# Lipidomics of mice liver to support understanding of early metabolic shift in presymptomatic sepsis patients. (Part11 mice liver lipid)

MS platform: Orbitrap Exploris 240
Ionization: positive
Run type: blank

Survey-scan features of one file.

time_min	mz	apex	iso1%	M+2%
13.53	569.433	6.9e5	36	16
13.57	966.317	1.5e6	87	89
13.58	576.535	3.8e5	-	-
13.59	708.512	1.6e6	51	-
13.60	338.342	3.3e5	29	-
13.61	1146.326	7.4e6	114	-
13.61	1202.389	7.7e5	113	-
13.61	1174.353	4.2e5	101	109
13.61	1188.358	3.4e5	104	72
13.63	664.457	1.1e6	-	-
13.64	680.480	1.2e6	50	14
13.65	693.564	3.8e5	53	-
13.66	591.496	7.8e6	39	8
13.66	607.470	2.5e6	39	14
13.66	663.454	2.0e6	-	-
13.66	586.541	1.7e6	37	9
13.66	551.503	1.6e6	34	7
13.66	758.222	1.4e6	76	61
13.66	1160.002	1.3e6	80	31
13.66	614.572	4.6e5	35	-
13.66	628.587	3.9e5	46	-
13.66	659.484	3.6e5	65	23
13.67	722.528	1.2e6	-	-
13.76	693.564	9.4e5	47	13
13.77	688.609	5.0e5	41	-
13.78	746.326	1.4e6	34	19
13.78	730.352	5.6e5	39	-
13.90	698.255	6.2e5	69	47
13.93	736.543	8.3e6	51	-
13.93	1221.346	5.4e6	108	76
13.93	1220.345	4.4e6	-	-
13.93	1276.408	6.1e5	120	-
13.93	1250.374	3.5e5	76	48
13.94	685.436	1.0e6	-	-
13.98	1040.336	1.1e6	86	80
13.98	564.644	8.4e5	45	9
14.03	1178.209	3.7e5	59	38
14.05	593.598	4.9e5	48	-
14.06	666.687	5.2e5	47	14
14.06	686.440	5.1e5	-	-
14.08	701.409	4.5e5	56	-
14.17	832.241	9.3e5	79	67
14.20	1140.733	3.3e5	77	33
14.21	1294.364	2.9e6	127	-
14.22	1351.427	5.1e5	125	85
14.22	1350.426	3.7e5	-	-
14.26	619.527	1.7e7	40	9
14.26	614.572	6.7e6	41	10
14.26	1216.065	5.5e6	85	34
14.26	635.501	5.2e6	43	13
14.26	579.535	3.6e6	42	9
14.26	656.619	1.4e6	47	11
14.26	642.603	1.2e6	44	14
14.26	687.515	8.5e5	41	14
14.26	670.634	6.7e5	48	11
14.26	597.545	4.2e5	40	-
14.26	681.496	4.2e5	47	-
14.26	341.305	3.8e5	-	-
14.26	749.485	3.4e5	42	-
14.26	313.274	3.4e5	-	-
14.26	1232.040	3.3e5	83	-
14.27	647.459	4.9e6	44	11
14.31	1114.354	7.1e5	104	98
14.31	721.596	5.3e5	47	-
14.35	774.358	9.6e5	39	18
14.45	1424.446	3.2e5	125	-
14.46	1368.383	1.8e6	134	-
14.54	592.676	1.8e6	45	10
14.56	907.260	3.7e5	82	44
14.56	906.260	3.6e5	-	-
14.59	1188.374	4.7e5	117	106
14.59	569.433	4.5e5	-	-
14.68	1442.401	1.1e6	133	-
14.77	607.566	8.4e5	41	9
14.77	670.634	6.5e5	55	-
14.77	341.305	3.9e5	-	-
14.77	715.546	3.4e5	55	-
14.78	647.559	9.0e6	43	10
14.78	642.603	3.9e6	41	10
14.78	663.533	3.2e6	45	15
14.78	1272.128	1.2e6	91	38
14.78	684.650	7.2e5	51	11
14.78	698.665	3.9e5	51	-
14.85	802.389	3.9e5	42	19
14.94	772.684	1.4e7	49	15
14.94	699.596	1.4e7	46	13
14.94	721.577	1.0e7	49	15
14.94	737.546	2.9e6	40	18
14.94	758.670	2.3e6	59	15
14.94	744.653	2.1e6	47	17
14.94	202.078	9.7e5	16	-
14.94	732.617	9.6e5	45	16
14.94	788.678	5.4e5	48	18
14.94	753.545	4.3e5	-	-
14.95	757.648	5.0e5	-	-
14.95	800.716	4.4e5	65	-
14.95	786.701	3.7e5	59	-
14.96	288.922	6.7e5	-	-
15.91	705.583	8.2e6	43	13
15.91	756.690	6.7e6	52	17
15.91	742.675	2.2e6	49	15
15.91	728.659	2.1e6	42	12
15.92	700.628	7.3e6	49	13
15.92	721.553	2.1e6	44	20
15.92	683.601	1.2e6	44	13
15.92	741.653	4.3e5	-	-
16.06	768.708	3.5e5	58	-
16.17	898.785	3.5e5	62	-
16.21	782.723	3.5e5	49	23
16.36	829.798	2.0e7	57	17
16.36	885.861	1.2e7	55	19
16.36	834.753	1.1e7	60	17
16.36	850.727	5.2e6	52	23
16.36	871.845	4.4e6	62	17
16.36	833.747	8.4e5	-	-
16.36	870.830	6.7e5	-	-
16.36	856.818	5.7e5	-	-
16.37	857.829	4.3e6	51	14
16.37	202.078	1.5e6	11	-
16.37	828.792	1.4e6	-	-
16.37	884.855	7.7e5	-	-
16.37	855.813	6.1e5	-	-
16.37	849.721	4.6e5	-	-
16.37	203.086	3.4e5	-	-
16.38	796.739	8.4e5	57	21
16.39	801.693	5.1e5	50	13
16.39	852.800	3.9e5	66	35
16.42	848.770	4.3e5	48	-
16.42	930.848	3.4e5	59	24
16.44	874.786	7.3e5	56	27
16.44	879.741	4.3e5	66	24
16.45	900.801	4.7e5	73	-
16.53	810.755	4.9e5	58	19
16.69	824.770	1.0e6	53	18
16.69	876.801	7.4e5	58	29
16.69	829.725	6.7e5	55	18
16.69	880.833	6.2e5	62	20
16.69	850.785	5.3e5	52	-
16.70	902.817	5.6e5	69	-
16.70	881.757	4.2e5	62	23
16.70	907.773	3.6e5	63	19
16.70	932.864	3.3e5	67	32
16.83	838.785	3.6e5	57	22
16.84	894.849	3.4e5	67	25
16.86	1338.277	3.7e6	87	43
16.86	369.352	3.6e6	33	4
16.86	1333.322	3.5e6	87	46
16.86	675.678	1.7e6	44	13
16.86	680.633	9.4e5	42	13
16.86	696.607	4.5e5	46	-
16.86	1332.317	4.2e5	-	-
16.87	1354.251	6.9e5	83	48
16.87	1337.265	4.1e5	-	-
16.96	852.801	6.1e5	58	23
16.96	908.864	4.0e5	56	23
16.96	857.757	4.0e5	54	23
17.21	880.832	4.7e5	61	22
18.99	371.240	7.2e5	-	-
19.85	228.105	9.0e5	-	-
20.59	721.580	4.1e5	-	-
20.94	216.923	4.8e5	-	-
20.98	304.300	3.3e5	27	-
20.99	388.394	2.8e6	31	5
20.99	360.363	1.5e6	27	-
20.99	420.885	3.4e5	-	-
21.01	226.951	1.9e6	3	-
21.01	408.919	3.7e5	17	15
21.01	295.957	3.6e5	-	-
21.02	430.914	1.0e6	9	-
21.02	566.889	7.0e5	-	-
21.02	498.901	6.1e5	9	-
21.02	634.876	5.4e5	-	-
21.02	272.944	5.1e5	14	14
21.02	702.864	4.5e5	14	-
21.02	770.851	3.3e5	-	-
21.04	362.926	6.6e5	7	-
21.05	288.922	7.8e5	4	-
21.05	424.897	3.5e5	-	-
